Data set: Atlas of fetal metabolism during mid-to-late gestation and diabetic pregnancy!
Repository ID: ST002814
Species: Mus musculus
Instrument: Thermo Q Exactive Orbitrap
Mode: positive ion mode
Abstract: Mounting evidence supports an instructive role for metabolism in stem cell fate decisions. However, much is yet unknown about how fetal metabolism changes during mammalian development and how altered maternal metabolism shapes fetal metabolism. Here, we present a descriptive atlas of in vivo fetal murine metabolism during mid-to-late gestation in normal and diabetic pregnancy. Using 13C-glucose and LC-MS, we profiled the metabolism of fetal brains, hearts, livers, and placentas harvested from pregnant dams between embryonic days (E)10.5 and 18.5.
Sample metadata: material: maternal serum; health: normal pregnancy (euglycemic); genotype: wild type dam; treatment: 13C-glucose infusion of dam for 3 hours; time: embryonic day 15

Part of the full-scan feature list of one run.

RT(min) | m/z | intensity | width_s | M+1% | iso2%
15.71 | 376.890 | 5.5e3 | 63 | - | -
15.71 | 278.927 | 4.9e3 | 25 | - | -
15.77 | 144.927 | 1.4e5 | 52 | - | -
15.77 | 296.925 | 3.7e4 | 67 | - | -
15.77 | 340.915 | 2.9e4 | 60 | - | -
15.77 | 212.011 | 2.9e4 | 25 | - | -
15.77 | 422.863 | 2.1e4 | 56 | - | -
15.77 | 378.873 | 1.6e4 | 42 | - | -
15.77 | 266.914 | 1.3e4 | 49 | - | -
15.77 | 120.024 | 1.3e4 | 115 | - | -
15.77 | 458.884 | 1.0e4 | 56 | - | -
15.77 | 164.920 | 7.8e3 | 52 | - | -
15.77 | 218.042 | 7.1e3 | 46 | - | -
15.77 | 240.918 | 6.7e3 | 67 | - | -
15.77 | 102.013 | 6.6e3 | 112 | - | -
15.83 | 164.930 | 8.6e4 | 70 | - | -
15.83 | 184.920 | 6.7e4 | 35 | - | -
15.83 | 362.896 | 2.4e4 | 35 | - | -
15.83 | 406.886 | 2.3e4 | 32 | - | -
15.83 | 340.040 | 1.5e4 | 59 | - | -
15.83 | 524.856 | 1.5e4 | 32 | - | -
15.83 | 159.995 | 1.4e4 | 49 | - | -
15.83 | 528.828 | 1.1e4 | 31 | - | -
15.83 | 384.904 | 1.1e4 | 63 | - | -
15.83 | 306.927 | 1.0e4 | 42 | - | -
15.83 | 462.856 | 1.0e4 | 35 | - | -
15.83 | 440.874 | 9.5e3 | 73 | - | -
15.83 | 146.925 | 9.3e3 | 81 | - | -
15.83 | 163.029 | 9.1e3 | 112 | - | -
15.83 | 544.802 | 8.6e3 | 31 | - | -
15.83 | 188.027 | 8.0e3 | 39 | - | -
15.83 | 258.979 | 7.2e3 | 105 | - | -
15.83 | 335.156 | 6.1e3 | 63 | - | -
15.83 | 207.124 | 5.3e3 | 77 | - | -
15.83 | 204.912 | 5.1e3 | 18 | - | -
15.88 | 218.948 | 3.8e4 | 46 | - | -
15.88 | 186.911 | 3.6e4 | 42 | - | -
15.88 | 250.891 | 3.5e4 | 31 | - | -
15.88 | 226.904 | 3.4e4 | 24 | - | -
15.88 | 362.022 | 1.7e4 | 31 | - | -
15.88 | 204.922 | 1.6e4 | 35 | - | -
15.88 | 166.107 | 1.4e4 | 213 | - | -
15.88 | 328.909 | 1.3e4 | 24 | - | -
15.88 | 402.014 | 1.2e4 | 18 | - | -
15.88 | 145.018 | 1.1e4 | 98 | - | -
15.88 | 424.022 | 1.0e4 | 31 | - | -
15.88 | 396.873 | 1.0e4 | 18 | - | -
15.88 | 270.893 | 9.9e3 | 24 | - | -
15.88 | 310.911 | 9.8e3 | 28 | - | -
15.88 | 608.838 | 9.3e3 | 25 | - | -
15.88 | 225.967 | 8.9e3 | 32 | - | -
15.88 | 248.912 | 8.4e3 | 25 | - | -
15.88 | 173.128 | 8.0e3 | 177 | - | -
15.88 | 246.922 | 6.8e3 | 67 | - | -
15.88 | 202.933 | 6.7e3 | 25 | - | -
15.88 | 228.909 | 5.5e3 | 21 | - | -
15.94 | 266.896 | 2.0e4 | 17 | - | -
15.94 | 334.873 | 1.5e4 | 18 | - | -
16.00 | 144.065 | 1.6e4 | 31 | - | -
16.00 | 173.117 | 8.1e3 | 184 | - | -
16.00 | 506.848 | 7.8e3 | 35 | - | -
16.00 | 256.174 | 7.4e3 | 122 | - | -
16.00 | 121.019 | 7.1e3 | 49 | - | -
16.06 | 115.075 | 1.0e4 | 213 | - | -
16.06 | 126.055 | 7.0e3 | 122 | - | -
16.06 | 141.127 | 5.8e3 | 84 | - | -
16.11 | 142.005 | 3.0e4 | 78 | - | -
16.17 | 128.991 | 1.6e5 | 16 | - | -
16.17 | 169.002 | 6.8e4 | 16 | - | -
16.17 | 282.221 | 1.1e4 | 226 | - | -
16.22 | 256.058 | 6.2e4 | 26 | - | -
16.22 | 979.766 | 5.8e4 | 23 | - | -
16.22 | 791.791 | 3.0e4 | 23 | - | -
16.22 | 959.756 | 2.7e4 | 16 | - | -
16.28 | 168.971 | 2.6e5 | 29 | - | -
16.28 | 937.773 | 1.0e5 | 19 | - | -
16.28 | 926.783 | 9.5e4 | 26 | 42 | -
16.28 | 234.928 | 7.2e4 | 16 | - | -
16.28 | 212.032 | 5.1e4 | 26 | - | -
16.28 | 274.792 | 3.6e4 | 16 | - | -
16.28 | 927.285 | 3.1e4 | 19 | 130 | -
16.28 | 166.974 | 2.9e4 | 20 | - | -
16.28 | 770.310 | 2.8e4 | 13 | 90 | -
16.28 | 106.943 | 2.7e4 | 20 | - | -
16.28 | 184.961 | 2.3e4 | 37 | - | -
16.33 | 758.818 | 2.7e5 | 16 | 18 | -
16.33 | 168.889 | 2.2e5 | 22 | - | -
16.33 | 168.951 | 1.7e5 | 26 | - | -
16.33 | 727.818 | 1.7e5 | 20 | - | -
16.33 | 747.828 | 1.7e5 | 20 | - | -
16.33 | 842.801 | 1.6e5 | 23 | - | -
16.33 | 128.933 | 1.4e5 | 29 | - | -
16.33 | 537.872 | 1.3e5 | 16 | - | -
16.33 | 789.819 | 1.3e5 | 20 | - | -
16.33 | 128.974 | 1.2e5 | 32 | - | -
16.33 | 811.800 | 1.1e5 | 23 | - | -
16.33 | 128.961 | 1.1e5 | 26 | - | -
16.33 | 190.953 | 7.9e4 | 26 | - | -
16.33 | 234.824 | 7.5e4 | 20 | - | -
16.33 | 622.356 | 6.4e4 | 16 | 70 | -
16.33 | 717.329 | 6.3e4 | 20 | - | -
16.33 | 206.943 | 5.9e4 | 50 | - | -
16.33 | 168.916 | 5.8e4 | 29 | - | -
16.33 | 633.347 | 5.7e4 | 20 | - | -
16.33 | 296.931 | 5.7e4 | 16 | - | -
16.33 | 296.784 | 5.7e4 | 19 | - | -
16.33 | 707.810 | 5.6e4 | 13 | - | -
16.33 | 168.977 | 5.3e4 | 22 | - | -
16.33 | 234.901 | 4.9e4 | 22 | - | -
16.33 | 180.963 | 4.9e4 | 32 | - | -
16.33 | 168.958 | 4.6e4 | 22 | - | -
16.33 | 790.320 | 4.3e4 | 10 | - | -
16.33 | 581.836 | 4.0e4 | 13 | - | -
16.33 | 169.979 | 3.9e4 | 16 | - | -
16.33 | 88.978 | 3.6e4 | 13 | - | -
16.33 | 686.328 | 3.3e4 | 13 | - | -
16.33 | 318.751 | 3.3e4 | 16 | - | -
16.33 | 106.984 | 2.9e4 | 22 | - | -
16.33 | 378.878 | 2.8e4 | 20 | - | -
16.33 | 274.816 | 2.5e4 | 16 | - | -
16.33 | 495.881 | 2.4e4 | 13 | - | -
16.39 | 621.854 | 3.3e5 | 16 | 14 | -
16.39 | 105.042 | 3.2e5 | 26 | - | -
16.39 | 663.845 | 3.2e5 | 16 | - | -
16.39 | 486.838 | 3.1e5 | 19 | - | -
16.39 | 674.836 | 3.1e5 | 19 | 11 | -
16.39 | 530.827 | 3.0e5 | 19 | - | -
16.39 | 968.774 | 2.9e5 | 22 | 15 | -
16.39 | 552.809 | 2.9e5 | 19 | - | -
16.39 | 614.809 | 2.8e5 | 19 | - | -
16.39 | 590.854 | 2.8e5 | 19 | - | -
16.39 | 822.791 | 2.7e5 | 19 | 13 | -
16.39 | 705.836 | 2.7e5 | 16 | - | -
16.39 | 579.863 | 2.6e5 | 19 | - | -
16.39 | 862.810 | 2.4e5 | 19 | - | -
16.39 | 147.998 | 2.2e5 | 29 | - | -
16.39 | 698.791 | 2.2e5 | 19 | - | -
16.39 | 906.773 | 2.2e5 | 19 | 12 | -
16.39 | 946.793 | 2.0e5 | 19 | - | -
16.39 | 601.845 | 1.9e5 | 16 | - | -
16.39 | 685.827 | 1.8e5 | 22 | - | -
16.39 | 636.791 | 1.7e5 | 19 | - | -
16.39 | 211.951 | 1.6e5 | 23 | - | -
16.39 | 643.836 | 1.6e5 | 19 | - | -
16.39 | 559.854 | 1.5e5 | 19 | - | -
16.39 | 769.809 | 1.4e5 | 22 | 18 | -
16.39 | 760.791 | 1.2e5 | 19 | - | -
16.39 | 78.956 | 1.2e5 | 16 | - | -
16.39 | 517.863 | 1.1e5 | 16 | - | -
16.39 | 895.784 | 1.1e5 | 23 | - | -
16.39 | 782.773 | 1.0e5 | 23 | - | -
16.39 | 720.772 | 1.0e5 | 19 | - | -
16.39 | 853.792 | 1.0e5 | 26 | - | -
16.39 | 186.956 | 9.8e4 | 23 | - | -
16.39 | 314.902 | 9.2e4 | 19 | - | -
16.39 | 696.817 | 8.9e4 | 20 | - | -
16.39 | 140.971 | 8.9e4 | 56 | - | -
16.39 | 831.810 | 8.6e4 | 23 | - | -
16.39 | 873.801 | 8.5e4 | 20 | - | -
16.39 | 475.872 | 8.2e4 | 13 | - | -
16.39 | 70.316 | 8.2e4 | 19 | - | -
16.39 | 612.838 | 8.2e4 | 16 | - | -
16.39 | 990.756 | 7.8e4 | 19 | - | -
16.39 | 104.008 | 7.8e4 | 29 | - | -
16.39 | 317.915 | 7.4e4 | 19 | - | -
16.39 | 658.772 | 7.3e4 | 13 | - | -
16.39 | 675.338 | 6.9e4 | 13 | 50 | -
16.39 | 592.800 | 6.9e4 | 19 | - | -
16.39 | 136.021 | 6.8e4 | 397 | - | -
16.39 | 79.647 | 6.7e4 | 19 | - | -
16.39 | 528.854 | 6.4e4 | 16 | - | -
16.39 | 780.800 | 6.0e4 | 20 | - | -
16.39 | 497.854 | 5.9e4 | 9 | - | -
16.39 | 77.205 | 5.8e4 | 19 | - | -
16.39 | 844.772 | 5.8e4 | 19 | - | -
16.39 | 928.754 | 5.8e4 | 20 | - | -
16.39 | 209.972 | 5.7e4 | 19 | - | -
16.39 | 591.356 | 5.5e4 | 13 | - | -
16.39 | 127.969 | 5.5e4 | 19 | - | -
16.39 | 580.365 | 5.5e4 | 16 | - | -
16.39 | 957.782 | 5.5e4 | 9 | - | -
16.39 | 864.783 | 5.4e4 | 16 | - | -
16.39 | 759.319 | 5.4e4 | 20 | 91 | -
16.39 | 665.818 | 5.3e4 | 13 | - | -
16.39 | 915.791 | 5.3e4 | 23 | - | -
16.39 | 664.347 | 5.2e4 | 16 | - | -
16.39 | 398.884 | 5.2e4 | 16 | - | -
16.39 | 801.310 | 4.3e4 | 16 | - | -
16.39 | 72.758 | 3.6e4 | 16 | - | -
16.39 | 273.951 | 3.5e4 | 13 | - | -
16.39 | 885.293 | 3.2e4 | 16 | - | -
16.39 | 145.980 | 3.0e4 | 20 | - | -
16.39 | 251.944 | 3.0e4 | 16 | - | -
16.39 | 84.963 | 2.7e4 | 19 | - | -
16.39 | 228.950 | 2.6e4 | 63 | - | -
16.39 | 98.310 | 2.5e4 | 13 | - | -
16.39 | 728.319 | 2.3e4 | 23 | - | -
16.43 | 169.004 | 3.0e5 | 23 | - | -
16.43 | 168.968 | 2.9e5 | 23 | - | -
16.43 | 168.938 | 2.2e5 | 26 | - | -
16.43 | 128.960 | 1.8e5 | 22 | - | -
16.43 | 128.940 | 1.6e5 | 10 | - | -
16.43 | 234.956 | 1.3e5 | 26 | - | -
16.43 | 128.963 | 1.1e5 | 26 | - | -
16.43 | 128.945 | 1.1e5 | 16 | - | -
16.43 | 128.972 | 1.1e5 | 26 | - | -
16.43 | 234.905 | 1.0e5 | 19 | - | -
16.43 | 297.054 | 8.3e4 | 23 | - | -
16.43 | 506.872 | 7.9e4 | 19 | - | -
16.43 | 484.894 | 6.9e4 | 29 | - | -
16.43 | 296.971 | 6.8e4 | 19 | - | -
16.43 | 168.975 | 5.8e4 | 19 | - | -
16.43 | 168.960 | 5.2e4 | 19 | - | -
16.43 | 319.051 | 5.1e4 | 19 | - | -
16.43 | 804.754 | 4.7e4 | 19 | - | -
16.43 | 312.906 | 4.1e4 | 29 | - | -
16.43 | 381.098 | 3.7e4 | 13 | - | -
16.43 | 359.099 | 2.8e4 | 13 | - | -
16.43 | 86.536 | 2.8e4 | 16 | - | -
16.43 | 212.968 | 2.8e4 | 16 | - | -
16.49 | 128.948 | 3.3e5 | 35 | - | -
16.49 | 168.923 | 2.1e5 | 32 | - | -
16.49 | 235.013 | 1.3e5 | 23 | - | -
16.49 | 682.824 | 1.1e5 | 13 | - | -
16.49 | 640.832 | 1.1e5 | 13 | - | -
16.49 | 629.841 | 1.0e5 | 13 | - | -
16.49 | 234.881 | 9.1e4 | 19 | - | -
16.49 | 713.823 | 9.1e4 | 13 | - | -
16.49 | 128.965 | 8.6e4 | 23 | - | -
16.49 | 598.841 | 8.5e4 | 13 | - | -
16.49 | 671.832 | 8.1e4 | 16 | - | -
16.49 | 651.823 | 7.2e4 | 16 | - | -
16.49 | 587.850 | 6.6e4 | 13 | - | -
16.49 | 275.030 | 6.4e4 | 19 | - | -
16.49 | 567.841 | 5.1e4 | 13 | - | -
16.49 | 234.819 | 4.9e4 | 19 | - | -
16.49 | 274.786 | 2.8e4 | 26 | - | -
16.49 | 107.070 | 2.3e4 | 55 | - | -
16.54 | 502.837 | 3.7e5 | 16 | - | -
16.54 | 626.837 | 3.5e5 | 16 | - | -
16.54 | 440.837 | 2.9e5 | 16 | - | -
16.54 | 732.801 | 2.9e5 | 13 | - | -
16.54 | 710.819 | 2.7e5 | 19 | - | -
16.54 | 586.819 | 2.4e5 | 16 | - | -
16.54 | 816.784 | 2.2e5 | 13 | - | -
16.54 | 462.818 | 2.0e5 | 16 | - | -
16.54 | 670.801 | 1.8e5 | 16 | - | -
16.54 | 524.819 | 1.3e5 | 19 | - | -
16.54 | 128.943 | 1.3e5 | 22 | - | -
16.54 | 794.801 | 1.3e5 | 13 | - | -
16.54 | 900.765 | 1.2e5 | 16 | - | -
16.54 | 168.885 | 1.2e5 | 19 | - | -
16.54 | 144.906 | 1.1e5 | 19 | - | -
16.54 | 608.800 | 1.0e5 | 13 | - | -
16.54 | 754.783 | 8.8e4 | 13 | - | -
16.54 | 546.801 | 7.9e4 | 13 | - | -
16.54 | 984.746 | 7.2e4 | 16 | - | -
16.54 | 692.783 | 7.0e4 | 19 | - | -
16.54 | 630.783 | 6.0e4 | 16 | - | -
16.54 | 502.810 | 5.7e4 | 19 | - | -
16.54 | 714.766 | 5.5e4 | 16 | - | -
16.54 | 250.932 | 4.3e4 | 38 | - | -
16.54 | 628.838 | 2.8e4 | 13 | - | -
16.60 | 224.912 | 1.8e5 | 32 | - | -
16.60 | 144.948 | 1.6e5 | 13 | - | -
16.60 | 602.793 | 1.1e5 | 16 | - | -
16.60 | 832.757 | 1.1e5 | 13 | - | -
16.60 | 686.774 | 1.0e5 | 16 | - | -
16.60 | 184.947 | 8.6e4 | 22 | - | -
16.60 | 144.903 | 8.3e4 | 13 | - | -
16.60 | 184.892 | 7.1e4 | 22 | - | -
16.60 | 184.986 | 6.9e4 | 22 | - | -
16.60 | 358.852 | 4.7e4 | 16 | - | -
16.60 | 270.899 | 4.3e4 | 16 | - | -
16.60 | 482.854 | 4.1e4 | 13 | - | -
16.60 | 144.937 | 3.7e4 | 36 | - | -
16.65 | 580.811 | 3.4e5 | 16 | - | -
16.65 | 496.829 | 3.1e5 | 16 | - | -
16.65 | 434.829 | 2.5e5 | 16 | - | -
16.65 | 664.793 | 2.3e5 | 16 | - | -
16.65 | 642.811 | 2.2e5 | 13 | - | -
16.65 | 412.821 | 1.9e5 | 16 | - | -
16.65 | 518.811 | 1.9e5 | 16 | - | -
16.65 | 308.855 | 1.5e5 | 19 | - | -
16.65 | 748.775 | 1.5e5 | 16 | - | -
16.65 | 726.793 | 1.5e5 | 16 | - | -
16.65 | 456.811 | 1.4e5 | 16 | - | -
16.65 | 478.792 | 1.3e5 | 16 | - | -
16.65 | 764.749 | 1.2e5 | 13 | - | -
16.65 | 230.907 | 9.9e4 | 19 | - | -
16.65 | 540.793 | 7.4e4 | 13 | - | -
16.65 | 848.731 | 7.4e4 | 13 | - | -
16.65 | 702.749 | 7.2e4 | 13 | - | -
16.65 | 624.774 | 6.3e4 | 16 | - | -
16.65 | 292.907 | 6.1e4 | 19 | - | -
16.65 | 374.826 | 5.8e4 | 13 | - | -
16.65 | 646.759 | 4.6e4 | 19 | - | -
16.65 | 476.845 | 4.4e4 | 16 | - | -
16.65 | 582.809 | 4.3e4 | 13 | - | -
16.65 | 562.776 | 3.9e4 | 19 | - | -
16.65 | 498.827 | 3.6e4 | 16 | - | -
16.65 | 640.748 | 3.6e4 | 23 | - | -
16.65 | 436.827 | 3.4e4 | 16 | - | -
16.70 | 474.847 | 3.1e5 | 19 | - | -
16.70 | 596.785 | 2.9e5 | 19 | - | -
16.70 | 144.908 | 2.4e5 | 19 | - | -
16.70 | 80.954 | 2.4e5 | 33 | - | -
16.70 | 144.880 | 2.4e5 | 26 | - | -
16.70 | 284.875 | 2.3e5 | 23 | - | -
16.70 | 512.803 | 2.1e5 | 23 | - | -
16.70 | 388.802 | 2.0e5 | 23 | - | -
16.70 | 450.803 | 1.5e5 | 19 | - | -
16.70 | 680.767 | 1.5e5 | 16 | - | -
16.70 | 658.785 | 1.4e5 | 19 | - | -
16.70 | 534.784 | 1.2e5 | 19 | - | -
16.70 | 428.796 | 1.1e5 | 16 | - | -
16.70 | 742.767 | 9.9e4 | 16 | - | -
16.70 | 472.785 | 8.2e4 | 19 | - | -
16.70 | 618.766 | 8.0e4 | 16 | - | -
16.70 | 494.766 | 7.5e4 | 16 | - | -
16.70 | 184.851 | 6.3e4 | 26 | - | -
16.70 | 144.951 | 6.1e4 | 13 | - | -
16.70 | 392.862 | 5.9e4 | 23 | - | -
16.70 | 144.935 | 5.6e4 | 29 | - | -
16.70 | 864.705 | 5.5e4 | 13 | - | -
16.70 | 200.817 | 4.3e4 | 23 | - | -
16.70 | 802.704 | 4.3e4 | 13 | - | -
16.70 | 556.767 | 4.1e4 | 16 | - | -
16.70 | 660.783 | 3.6e4 | 16 | - | -
16.70 | 286.873 | 3.3e4 | 23 | - | -
16.70 | 677.762 | 3.3e4 | 13 | - | -
16.70 | 184.913 | 3.0e4 | 35 | - | -
16.70 | 842.720 | 2.8e4 | 26 | - | -
16.70 | 536.783 | 2.7e4 | 20 | - | -
16.75 | 590.777 | 3.3e5 | 20 | - | -
16.75 | 406.839 | 2.6e5 | 20 | - | -
16.75 | 490.821 | 2.5e5 | 23 | - | -
16.75 | 612.759 | 1.9e5 | 23 | 11 | 29
16.75 | 144.975 | 1.6e5 | 20 | - | -
16.75 | 79.990 | 1.6e5 | 29 | - | -
16.75 | 144.882 | 1.6e5 | 29 | - | -
16.75 | 696.740 | 1.3e5 | 16 | - | -
16.75 | 324.829 | 1.1e5 | 23 | - | -
16.75 | 368.818 | 1.1e5 | 23 | - | -
16.75 | 592.775 | 9.6e4 | 20 | 28 | -
16.75 | 674.758 | 9.1e4 | 20 | - | -
16.75 | 222.901 | 8.4e4 | 26 | - | -
16.75 | 780.723 | 8.1e4 | 20 | - | -
16.75 | 550.758 | 8.0e4 | 16 | - | -
16.75 | 124.944 | 7.1e4 | 29 | - | -
16.75 | 758.740 | 6.9e4 | 16 | - | -
16.75 | 796.696 | 6.7e4 | 23 | - | -
16.75 | 598.783 | 6.3e4 | 19 | - | -
16.75 | 718.723 | 6.2e4 | 20 | - | -
16.75 | 634.740 | 5.8e4 | 20 | - | -
16.75 | 144.918 | 5.5e4 | 22 | - | -
16.75 | 510.740 | 5.4e4 | 16 | - | -
16.75 | 408.836 | 5.2e4 | 20 | - | -
16.75 | 492.819 | 4.9e4 | 20 | - | -
16.75 | 774.714 | 4.9e4 | 20 | - | -
16.75 | 128.993 | 4.9e4 | 36 | - | -
16.75 | 251.054 | 4.9e4 | 74 | - | -
16.75 | 390.800 | 4.7e4 | 16 | - | -
16.75 | 444.769 | 4.5e4 | 20 | - | -
16.75 | 880.679 | 4.4e4 | 16 | - | -
16.75 | 514.801 | 4.3e4 | 16 | - | -
16.75 | 78.949 | 4.3e4 | 23 | - | -
16.75 | 78.937 | 4.2e4 | 29 | - | -
16.75 | 698.739 | 4.2e4 | 20 | - | -
16.75 | 300.849 | 4.1e4 | 16 | - | -
16.75 | 240.885 | 4.1e4 | 29 | - | -
16.75 | 184.855 | 4.0e4 | 36 | - | -
16.75 | 782.720 | 4.0e4 | 26 | - | -
16.75 | 204.889 | 3.3e4 | 13 | - | -
16.75 | 650.714 | 3.3e4 | 20 | - | -
16.75 | 896.652 | 3.1e4 | 20 | - | -
16.75 | 452.800 | 3.0e4 | 20 | - | -
16.75 | 980.633 | 2.6e4 | 20 | - | -
16.75 | 714.712 | 2.5e4 | 20 | - | -
16.75 | 692.731 | 2.5e4 | 16 | - | -
16.75 | 272.032 | 2.3e4 | 74 | - | -
16.75 | 162.876 | 2.1e4 | 13 | - | -
16.75 | 746.716 | 2.0e4 | 23 | - | -
16.81 | 360.812 | 3.3e5 | 20 | - | -
16.81 | 218.865 | 3.1e5 | 23 | - | -
16.81 | 444.795 | 2.8e5 | 20 | - | -
16.81 | 276.831 | 2.6e5 | 20 | - | -
16.81 | 382.794 | 2.2e5 | 20 | - | -
16.81 | 506.795 | 1.7e5 | 20 | - | -
16.81 | 338.831 | 1.6e5 | 16 | - | -
16.81 | 300.810 | 1.6e5 | 20 | - | -
16.81 | 338.805 | 1.6e5 | 23 | - | -
16.81 | 160.954 | 1.5e5 | 19 | - | -
16.81 | 160.923 | 1.4e5 | 26 | - | -
16.81 | 606.751 | 1.4e5 | 16 | - | -
16.81 | 422.813 | 1.4e5 | 20 | - | -
16.81 | 160.846 | 1.4e5 | 23 | - | -
16.81 | 528.777 | 1.3e5 | 20 | - | -
16.81 | 232.841 | 1.3e5 | 20 | - | -
16.81 | 628.733 | 1.3e5 | 16 | - | -
